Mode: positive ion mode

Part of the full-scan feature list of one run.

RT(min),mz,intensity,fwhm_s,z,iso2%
8.86,124.958,1.9e1,7,-,-
8.86,260.882,1.0e1,10,-,-
8.86,133.934,9.2e0,20,-,-
8.86,284.911,8.4e0,14,-,-
8.86,109.515,6.1e0,11,-,-
8.88,154.968,3.5e1,23,-,-
8.88,241.881,1.9e1,13,-,-
8.88,304.856,1.6e1,15,-,-
8.88,149.026,1.0e1,9,-,-
8.88,174.958,8.1e0,14,-,-
8.88,308.883,7.1e0,7,-,-
8.89,171.149,1.2e1,9,-,-
8.89,100.587,9.1e0,7,-,-
8.91,142.991,3.1e1,39,-,-
8.91,126.970,1.7e1,8,-,-
8.91,244.891,1.2e1,6,-,-
8.91,100.083,1.1e1,10,-,-
8.91,101.423,8.0e0,8,-,-
8.93,182.959,2.8e1,43,-,-
8.93,103.964,1.2e1,5,-,-
8.94,142.993,2.1e1,12,-,-
8.94,183.923,1.3e1,7,-,-
8.94,113.013,1.2e1,13,-,-
8.94,100.468,9.1e0,6,-,-
8.94,106.519,6.1e0,7,-,-
8.96,118.959,1.1e1,12,-,-
8.96,100.109,4.3e0,12,-,-
8.98,185.922,3.2e1,12,-,-
8.98,313.899,1.4e1,7,-,-
8.98,106.907,9.1e0,6,-,-
8.98,298.081,6.3e0,10,-,-
9.00,391.277,1.3e1,6,-,-
9.00,156.993,1.1e1,9,-,-
9.03,101.071,2.3e1,22,-,-
9.03,130.966,2.3e1,17,-,-
9.03,142.961,1.7e1,14,-,-
9.03,245.879,1.7e1,15,-,-
9.03,159.965,1.3e1,31,-,-
9.03,112.515,1.1e1,9,-,-
9.06,471.239,3.2e1,12,-,-
